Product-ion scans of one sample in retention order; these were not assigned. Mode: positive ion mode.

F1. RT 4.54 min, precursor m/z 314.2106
83.0019 (3) / 117.0455 (3) / 128.0446 (3) / 130.0612 (3) / 132.0384 (4) / 133.0325 (3) / 146.0528 (8) / 158.0537 (15) / 159.0638 (43) / 160.0637 (15) / 162.0527 (13) / 169.0296 (3) / 172.0732 (14) / 173.0776 (4) / 174.0542 (6) / 175.0621 (11) / 176.0691 (13) / 183.0662 (4) / 184.0709 (29) / 186.0916 (5) / 188.0654 (10) / 189.0668 (3) / 196.0720 (3) / 198.0855 (6) / 202.0872 (5) / 210.0856 (5) / 216.0996 (8) / 226.1218 (3) / 227.0461 (3) / 230.1137 (7) / 268.1648 (3) / 268.2636 (3) / 282.1524 (3) / 296.2035 (8) / 312.2231 (7) / 314.2110 (100)

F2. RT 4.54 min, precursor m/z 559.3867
270.1875 (14) / 271.1800 (2) / 272.2008 (100) / 273.2048 (13) / 286.1799 (3) / 288.1941 (36) / 289.1954 (4)

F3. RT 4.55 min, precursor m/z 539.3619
140.1328 (2) / 160.0684 (3) / 172.0682 (3) / 256.0706 (2) / 269.2162 (3) / 270.1841 (100) / 271.1871 (11) / 272.1983 (58) / 273.2016 (6) / 286.1794 (6) / 288.1943 (24) / 372.1663 (3)

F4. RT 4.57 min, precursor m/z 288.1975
130.0572 (1) / 144.0376 (1) / 146.0537 (1) / 147.0593 (2) / 158.0548 (3) / 159.0633 (42) / 160.0655 (4) / 162.0499 (12) / 172.0709 (9) / 173.0760 (2) / 175.0585 (15) / 176.0635 (3) / 186.0845 (11) / 187.0885 (1) / 188.0677 (4) / 189.0730 (1) / 200.1007 (2) / 214.1186 (2) / 270.1844 (2) / 286.1800 (4) / 288.1974 (100)

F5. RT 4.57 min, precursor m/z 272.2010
130.0588 (1) / 158.0567 (1) / 159.0634 (29) / 160.0662 (2) / 168.0762 (1) / 172.0717 (15) / 173.0760 (2) / 175.0577 (3) / 184.0724 (8) / 185.0781 (5) / 186.0819 (4) / 188.0703 (1) / 270.1856 (14) / 272.2007 (100)

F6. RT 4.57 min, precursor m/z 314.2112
131.0628 (3) / 132.0353 (3) / 144.0383 (4) / 146.0537 (8) / 158.0546 (10) / 159.0598 (56) / 160.0674 (30) / 161.0618 (2) / 162.0522 (10) / 172.0698 (34) / 173.0768 (9) / 174.0504 (5) / 175.0582 (19) / 176.0643 (14) / 183.0654 (4) / 184.0717 (26) / 185.0785 (8) / 188.0667 (9) / 189.0724 (3) / 196.0734 (15) / 198.0897 (12) / 200.1028 (4) / 202.0841 (6) / 210.0767 (2) / 211.0911 (4) / 212.1052 (5) / 214.1124 (8) / 216.0953 (8) / 224.1064 (3) / 226.1212 (6) / 230.1183 (2) / 286.1600 (3) / 296.2049 (6) / 297.2065 (4) / 312.2037 (6) / 314.2106 (100)

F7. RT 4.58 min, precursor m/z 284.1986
120.0298 (3) / 130.0576 (4) / 146.0551 (13) / 147.0607 (15) / 158.0513 (6) / 159.0623 (69) / 161.0375 (3) / 162.0497 (12) / 168.0753 (4) / 172.0688 (29) / 173.0813 (8) / 174.0497 (9) / 175.0573 (100) / 176.0638 (19) / 183.0601 (6) / 184.0695 (19) / 185.0802 (6) / 186.0528 (70) / 187.0511 (3) / 188.0678 (18) / 189.0714 (6) / 192.0581 (3) / 198.0874 (15) / 199.1000 (3) / 200.0706 (6) / 201.0820 (4) / 202.0841 (6) / 214.0839 (6) / 215.0770 (4) / 216.0928 (4) / 229.1156 (4) / 241.1370 (4) / 244.1256 (4) / 270.1853 (4) / 279.1195 (3) / 284.1983 (35)

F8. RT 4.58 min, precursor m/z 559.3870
144.0306 (3) / 160.0763 (3) / 172.0680 (3) / 175.0576 (3) / 186.0899 (3) / 200.0729 (3) / 225.0429 (3) / 250.1379 (4) / 261.1134 (3) / 270.1848 (36) / 271.1873 (7) / 272.2000 (59) / 273.2026 (10) / 274.1829 (3) / 279.0982 (3) / 286.1936 (4) / 288.1940 (100) / 289.1960 (19) / 290.2009 (3) / 298.2230 (3) / 300.2167 (2) / 315.1534 (2) / 371.1705 (2) / 387.7582 (3) / 411.0550 (4) / 441.0612 (5)

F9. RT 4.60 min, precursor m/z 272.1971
117.9994 (1) / 120.0302 (1) / 130.0695 (1) / 134.0503 (1) / 139.0485 (1) / 145.0466 (1) / 146.0486 (1) / 147.0571 (2) / 148.0677 (2) / 158.0555 (2) / 159.0603 (34) / 160.0648 (8) / 161.0435 (1) / 166.0596 (2) / 170.0841 (1) / 172.0710 (23) / 173.0761 (8) / 174.0527 (1) / 175.0596 (9) / 184.0724 (25) / 185.0789 (13) / 186.0552 (17) / 187.0733 (2) / 188.0653 (3) / 189.0735 (3) / 195.9831 (2) / 197.0752 (2) / 198.1068 (1) / 199.0919 (2) / 200.0660 (3) / 202.0733 (3) / 212.1058 (1) / 214.0971 (1) / 228.1428 (2) / 270.1831 (26) / 272.1979 (100)

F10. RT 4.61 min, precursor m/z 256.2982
132.0430 (5) / 162.0426 (7) / 175.0654 (5) / 186.0520 (36) / 200.0645 (6) / 256.2978 (100)

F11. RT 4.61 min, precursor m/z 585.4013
143.0839 (5) / 159.0541 (8) / 272.2201 (3) / 277.0900 (4) / 280.2930 (3) / 286.2211 (4) / 287.2077 (4) / 288.1929 (34) / 290.2078 (3) / 295.1609 (3) / 296.2029 (11) / 297.1876 (4) / 298.2138 (100) / 298.3130 (5) / 299.2134 (19) / 303.9844 (4) / 314.2157 (5) / 370.7664 (5) / 423.1363 (3)

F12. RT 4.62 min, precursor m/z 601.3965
185.0777 (5) / 198.0858 (4) / 199.0559 (4) / 211.1043 (4) / 275.1622 (5) / 288.1960 (33) / 289.1926 (8) / 298.2108 (5) / 300.2176 (3) / 301.1239 (5) / 312.1898 (10) / 314.2102 (100) / 315.2160 (20) / 316.2075 (4) / 325.2253 (4) / 378.9732 (5) / 409.1715 (4) / 486.3020 (6) / 499.3055 (4) / 502.2439 (5) / 538.1914 (6) / 575.2590 (3)

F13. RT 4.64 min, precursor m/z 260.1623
118.0550 (2) / 129.0424 (3) / 133.0413 (3) / 146.0537 (8) / 147.0573 (7) / 157.0908 (3) / 159.0684 (4) / 161.0544 (2) / 162.0473 (2) / 174.0478 (3) / 175.0592 (58) / 176.0598 (9) / 177.0630 (3) / 184.0781 (2) / 186.0525 (3) / 187.0521 (2) / 188.0607 (9) / 233.1384 (3) / 258.1523 (8) / 260.1646 (100)

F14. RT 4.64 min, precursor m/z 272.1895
119.0685 (6) / 130.0655 (5) / 140.1409 (5) / 143.0690 (4) / 146.0603 (12) / 147.0625 (7) / 159.0608 (81) / 160.0650 (6) / 162.0510 (5) / 168.0809 (8) / 172.0701 (69) / 173.0713 (16) / 174.0508 (11) / 175.0565 (30) / 176.0636 (14) / 184.0703 (85) / 185.0802 (13) / 186.0541 (57) / 187.0542 (13) / 188.0646 (25) / 189.0794 (6) / 200.0667 (24) / 202.0715 (7) / 243.2113 (5) / 247.9964 (4) / 270.1842 (100)

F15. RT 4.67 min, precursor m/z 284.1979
130.0565 (5) / 146.0539 (15) / 147.0590 (5) / 159.0663 (12) / 160.0591 (3) / 172.0717 (3) / 173.0757 (5) / 174.0500 (19) / 175.0568 (60) / 176.0634 (5) / 184.0713 (15) / 185.0803 (6) / 186.0525 (100) / 187.0508 (8) / 188.0682 (22) / 189.0739 (5) / 198.0897 (4) / 199.0564 (3) / 200.0690 (11) / 201.0757 (10) / 202.0867 (15) / 214.0865 (4) / 284.1973 (23)

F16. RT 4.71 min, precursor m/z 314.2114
132.0358 (2) / 146.0507 (6) / 147.0596 (4) / 158.0522 (12) / 159.0626 (66) / 160.0679 (11) / 161.0723 (3) / 162.0497 (23) / 172.0712 (28) / 173.0778 (4) / 174.0536 (6) / 175.0586 (27) / 176.0632 (6) / 183.0629 (5) / 184.0703 (31) / 185.0782 (7) / 186.0846 (3) / 188.0679 (12) / 189.0711 (3) / 196.0735 (5) / 197.0833 (3) / 198.0882 (11) / 199.0902 (4) / 200.1003 (5) / 202.0877 (3) / 210.0924 (6) / 212.1071 (6) / 216.0992 (6) / 224.1069 (4) / 226.1234 (3) / 230.1203 (3) / 240.1393 (3) / 296.2025 (4) / 297.2098 (2) / 312.2019 (6) / 314.2111 (100)

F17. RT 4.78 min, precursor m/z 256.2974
131.1580 (5) / 175.0580 (5) / 186.0499 (17) / 193.2263 (6) / 256.2968 (100)

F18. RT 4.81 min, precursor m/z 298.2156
93.0467 (1) / 145.0489 (2) / 146.0529 (5) / 156.0729 (2) / 158.0555 (4) / 159.0617 (62) / 160.0686 (7) / 167.1209 (2) / 168.0723 (2) / 170.0509 (2) / 172.0707 (40) / 173.0760 (8) / 175.0595 (11) / 176.0665 (2) / 177.0373 (2) / 183.0650 (8) / 184.0703 (22) / 185.0788 (8) / 186.0831 (5) / 187.0833 (2) / 189.0721 (4) / 196.0712 (10) / 197.0764 (5) / 198.0873 (7) / 199.0912 (2) / 200.0727 (4) / 209.0901 (3) / 210.0896 (16) / 211.0911 (5) / 216.0941 (2) / 224.1030 (4) / 225.1062 (3) / 226.1171 (3) / 228.1043 (2) / 296.1986 (63) / 298.2165 (100)

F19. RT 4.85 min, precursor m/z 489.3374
100.0107 (9) / 112.0381 (10) / 121.0941 (6) / 167.0880 (10) / 203.1418 (10) / 222.9733 (11) / 228.0851 (8) / 246.1523 (11) / 250.1286 (11) / 286.1824 (9) / 293.0161 (7) / 365.1420 (9) / 383.1416 (6) / 385.3156 (6) / 419.1758 (19) / 437.1837 (9) / 438.2024 (7) / 471.2258 (8) / 489.3399 (100)

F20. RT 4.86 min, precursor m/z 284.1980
146.0546 (9) / 147.0601 (3) / 159.0611 (4) / 174.0497 (10) / 175.0599 (31) / 186.0510 (100) / 187.0549 (6) / 188.0653 (15) / 189.0758 (3) / 200.0646 (12) / 202.0816 (11) / 214.0820 (5) / 216.0997 (2) / 284.1980 (2)

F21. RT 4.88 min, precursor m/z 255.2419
75.0802 (21) / 83.0773 (13) / 130.1530 (100) / 131.1651 (24) / 173.1613 (51) / 183.0669 (20) / 185.1340 (17) / 186.0546 (25) / 199.1005 (25)

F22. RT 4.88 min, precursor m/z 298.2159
118.0476 (1) / 145.0500 (1) / 146.0577 (8) / 158.0504 (4) / 159.0631 (50) / 160.0659 (5) / 162.0585 (1) / 168.0739 (4) / 172.0721 (17) / 173.0724 (8) / 174.0622 (2) / 175.0614 (1) / 176.0629 (3) / 177.9456 (1) / 183.0628 (3) / 184.0722 (25) / 185.0788 (23) / 186.0844 (5) / 187.0907 (2) / 189.0751 (1) / 196.0719 (3) / 198.0838 (4) / 199.0906 (2) / 200.0817 (2) / 201.1113 (1) / 210.0848 (8) / 211.0939 (1) / 212.1018 (3) / 228.1327 (1) / 251.2483 (1) / 270.1726 (2) / 296.1969 (9) / 298.2158 (100)

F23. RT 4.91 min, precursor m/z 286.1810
146.0531 (6) / 147.0591 (4) / 174.0493 (5) / 175.0580 (24) / 176.0618 (4) / 186.0523 (62) / 187.0536 (6) / 188.0665 (10) / 189.0714 (2) / 200.0659 (6) / 201.0733 (3) / 202.0824 (5) / 214.0838 (2) / 286.1812 (100)

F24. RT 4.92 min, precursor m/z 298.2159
81.0561 (1) / 116.0409 (1) / 117.0457 (1) / 145.0426 (2) / 146.0500 (2) / 158.0511 (2) / 159.0612 (30) / 160.0669 (3) / 162.0394 (1) / 168.0766 (5) / 170.0591 (1) / 172.0701 (28) / 173.0748 (3) / 174.0979 (1) / 180.0695 (1) / 183.0672 (1) / 184.0710 (42) / 185.0761 (17) / 186.0855 (8) / 187.0967 (1) / 187.1956 (1) / 191.2202 (1) / 196.0699 (2) / 197.0218 (1) / 198.0871 (2) / 199.0918 (2) / 200.1037 (2) / 210.0880 (5) / 211.0916 (2) / 212.1093 (1) / 249.0609 (2) / 255.0010 (1) / 278.1944 (1) / 296.1976 (11) / 298.2169 (100)

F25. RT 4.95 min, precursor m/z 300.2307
159.0630 (26) / 160.0654 (3) / 168.0757 (3) / 172.0709 (14) / 173.0757 (6) / 184.0725 (28) / 185.0789 (14) / 186.0826 (10) / 198.0883 (5) / 199.0930 (2) / 298.2175 (77) / 300.2334 (100)

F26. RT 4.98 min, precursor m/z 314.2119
130.0550 (2) / 144.0361 (2) / 146.0535 (11) / 147.0611 (7) / 156.0730 (2) / 158.0557 (5) / 159.0635 (26) / 160.0689 (6) / 162.0510 (8) / 171.0668 (1) / 172.0721 (13) / 173.0784 (2) / 174.0513 (7) / 175.0597 (39) / 176.0629 (7) / 183.0647 (2) / 184.0719 (12) / 185.0758 (7) / 186.0591 (6) / 188.0669 (23) / 189.0728 (6) / 196.0743 (2) / 198.0873 (18) / 199.0955 (2) / 200.0718 (2) / 201.0669 (1) / 202.0829 (3) / 212.1020 (3) / 214.1117 (1) / 216.0981 (1) / 228.1017 (2) / 240.1411 (2) / 272.1976 (3) / 298.2152 (2) / 312.2277 (13) / 314.2129 (100)

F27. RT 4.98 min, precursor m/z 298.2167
145.0475 (1) / 159.0624 (41) / 160.0659 (5) / 168.0764 (3) / 172.0719 (22) / 173.0775 (6) / 174.0782 (1) / 184.0729 (33) / 185.0787 (16) / 186.0863 (7) / 187.0588 (1) / 198.0892 (5) / 199.0911 (2) / 200.1051 (2) / 212.1022 (2) / 214.1196 (1) / 296.2003 (1) / 298.2177 (100)

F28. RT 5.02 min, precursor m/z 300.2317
159.0632 (27) / 160.0681 (2) / 168.0761 (3) / 172.0700 (18) / 173.0763 (5) / 184.0720 (20) / 185.0799 (8) / 186.0875 (8) / 198.0900 (2) / 298.2174 (56) / 300.2326 (100)

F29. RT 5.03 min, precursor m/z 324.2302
95.0747 (9) / 105.0323 (10) / 109.0888 (7) / 144.0694 (9) / 146.0143 (24) / 155.0122 (9) / 159.0642 (26) / 162.0670 (7) / 164.0368 (8) / 167.0798 (8) / 168.0700 (8) / 172.0717 (46) / 178.0226 (11) / 182.0855 (8) / 183.0654 (8) / 184.0706 (30) / 185.0757 (19) / 186.0778 (10) / 188.0603 (12) / 193.0251 (16) / 198.0890 (39) / 199.0962 (17) / 208.0224 (12) / 210.0869 (8) / 225.1106 (8) / 254.1469 (8) / 261.2173 (10) / 270.1837 (11) / 273.0622 (9) / 281.0620 (9) / 296.1940 (9) / 307.1490 (7) / 315.3129 (13) / 321.0817 (8) / 322.1546 (7) / 324.2318 (100)

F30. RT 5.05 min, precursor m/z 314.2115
105.0191 (1) / 134.0514 (1) / 146.0547 (10) / 147.0598 (5) / 158.0580 (2) / 159.0630 (28) / 160.0663 (5) / 161.0446 (1) / 162.0510 (6) / 172.0700 (13) / 173.0812 (2) / 174.0505 (8) / 175.0585 (59) / 176.0644 (10) / 177.0680 (2) / 183.0586 (2) / 184.0727 (3) / 186.0734 (4) / 187.0474 (3) / 188.0667 (25) / 189.0724 (7) / 190.0806 (1) / 198.0922 (2) / 199.0714 (1) / 201.0725 (1) / 202.0798 (4) / 214.0967 (2) / 216.1005 (2) / 245.1052 (1) / 268.2057 (2) / 269.2100 (1) / 296.1998 (2) / 298.2108 (1) / 312.2276 (16) / 314.2125 (100)

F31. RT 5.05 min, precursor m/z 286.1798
104.0415 (1) / 129.0566 (2) / 130.0547 (2) / 146.0529 (10) / 147.0621 (11) / 158.0507 (2) / 159.0647 (2) / 161.0429 (2) / 172.0734 (2) / 174.0483 (5) / 175.0581 (45) / 176.0600 (5) / 184.0691 (2) / 185.0910 (1) / 186.0508 (54) / 187.0526 (8) / 187.8267 (1) / 188.0645 (12) / 189.0717 (2) / 200.0644 (4) / 201.0726 (5) / 202.0772 (5) / 215.1149 (1) / 231.0597 (1) / 286.1795 (100)

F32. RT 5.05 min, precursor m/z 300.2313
159.0623 (24) / 160.0674 (4) / 168.0754 (3) / 172.0705 (19) / 173.0739 (6) / 184.0711 (33) / 185.0799 (15) / 186.0852 (5) / 198.0880 (2) / 214.1154 (2) / 298.2184 (91) / 300.2322 (100)

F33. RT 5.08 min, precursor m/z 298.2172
158.0562 (1) / 159.0630 (26) / 160.0688 (2) / 168.0767 (5) / 169.0739 (1) / 170.0540 (1) / 172.0719 (18) / 173.0773 (3) / 183.0632 (1) / 184.0729 (35) / 185.0800 (22) / 186.0864 (8) / 187.0928 (1) / 198.0871 (6) / 199.0892 (1) / 200.1019 (1) / 298.2184 (100)

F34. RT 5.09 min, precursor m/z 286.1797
105.0324 (2) / 109.0090 (2) / 115.0612 (2) / 116.0480 (2) / 117.0528 (1) / 120.0363 (2) / 130.0582 (2) / 133.0486 (2) / 134.0063 (2) / 136.0061 (2) / 137.0042 (2) / 146.0526 (19) / 147.0653 (9) / 158.0510 (2) / 159.0663 (2) / 172.0707 (4) / 174.0523 (7) / 175.0573 (45) / 184.0719 (3) / 186.0513 (65) / 187.0552 (15) / 188.0646 (20) / 189.0753 (9) / 200.0691 (5) / 201.0713 (3) / 202.0812 (4) / 203.0892 (3) / 204.1096 (2) / 205.0545 (2) / 214.0788 (4) / 216.1071 (2) / 257.8289 (3) / 271.0544 (2) / 284.1806 (2) / 284.3309 (3) / 286.1799 (100)

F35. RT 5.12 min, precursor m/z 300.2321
158.0543 (1) / 159.0633 (26) / 160.0693 (3) / 168.0771 (1) / 172.0710 (18) / 173.0775 (3) / 174.0761 (1) / 184.0715 (12) / 185.0781 (6) / 186.0857 (3) / 187.0877 (1) / 198.0873 (1) / 199.0950 (1) / 214.1141 (1) / 215.1226 (1) / 298.2176 (23) / 300.2335 (100)

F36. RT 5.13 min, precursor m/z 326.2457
93.0530 (2) / 120.0374 (1) / 142.0642 (1) / 145.0429 (2) / 145.9960 (1) / 146.0174 (1) / 159.0612 (19) / 160.0701 (6) / 168.0695 (1) / 170.0555 (1) / 172.0715 (30) / 173.0762 (13) / 174.0730 (1) / 175.0500 (1) / 180.0785 (1) / 183.0760 (1) / 184.0707 (23) / 185.0770 (5) / 186.0856 (4) / 187.1001 (2) / 196.0733 (1) / 198.0885 (23) / 199.0927 (7) / 200.0661 (1) / 205.1002 (1) / 210.0838 (2) / 213.1100 (2) / 214.1174 (1) / 224.1060 (3) / 225.1162 (2) / 237.1263 (1) / 240.9699 (1) / 256.1677 (1) / 324.0028 (1) / 324.2350 (49) / 326.2497 (100)

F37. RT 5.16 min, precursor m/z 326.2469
81.0448 (1) / 145.0506 (1) / 156.0698 (1) / 158.0519 (1) / 159.0604 (16) / 160.0670 (6) / 161.0795 (1) / 170.0564 (1) / 171.0668 (1) / 172.0714 (26) / 173.0777 (9) / 183.0679 (3) / 184.0714 (16) / 185.0832 (12) / 186.0888 (3) / 187.0914 (1) / 188.0692 (1) / 190.0237 (1) / 196.0731 (1) / 197.0737 (1) / 198.0895 (15) / 199.0938 (9) / 200.1012 (3) / 201.1030 (1) / 202.0805 (1) / 210.0910 (3) / 224.1067 (1) / 225.1170 (1) / 228.1432 (1) / 240.1419 (1) / 270.1841 (2) / 271.7265 (1) / 297.2765 (1) / 324.2329 (44) / 326.2475 (100)

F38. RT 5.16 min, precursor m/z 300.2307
146.0526 (7) / 147.0613 (5) / 148.0835 (3) / 154.9886 (10) / 159.0612 (38) / 160.0647 (7) / 167.0388 (4) / 168.0835 (5) / 169.0800 (3) / 172.0722 (28) / 173.0788 (6) / 175.0551 (3) / 176.0635 (3) / 184.0714 (21) / 185.0804 (15) / 186.0628 (5) / 188.0885 (3) / 198.0862 (6) / 200.0686 (5) / 203.0876 (3) / 212.1011 (4) / 216.1356 (3) / 217.1064 (2) / 221.1049 (5) / 225.1109 (3) / 228.1385 (3) / 242.0695 (3) / 283.1930 (3) / 284.1592 (3) / 298.2173 (52) / 298.3502 (4) / 300.2309 (100)

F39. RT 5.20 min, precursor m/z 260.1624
132.0359 (7) / 147.0630 (10) / 175.0600 (51) / 176.0634 (9) / 187.0653 (7) / 188.0740 (7) / 214.1162 (9) / 260.1631 (100)

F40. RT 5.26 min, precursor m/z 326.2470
145.0446 (1) / 158.0539 (1) / 159.0616 (21) / 160.0667 (6) / 161.0724 (1) / 168.0770 (3) / 170.0558 (1) / 172.0716 (41) / 173.0770 (6) / 174.0807 (2) / 183.0655 (3) / 184.0711 (16) / 185.0766 (9) / 186.0845 (4) / 187.0856 (1) / 196.0748 (1) / 198.0887 (18) / 199.0941 (5) / 200.1031 (2) / 210.0878 (2) / 211.0890 (1) / 214.1198 (2) / 224.1061 (1) / 225.1120 (3) / 296.2000 (1) / 324.2322 (41) / 326.2484 (100)

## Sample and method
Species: Pseudomonas aeruginosa
MS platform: microTOF LC
Extract: ethyl acetate/methanol
Genotype: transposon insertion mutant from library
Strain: PA14
Title: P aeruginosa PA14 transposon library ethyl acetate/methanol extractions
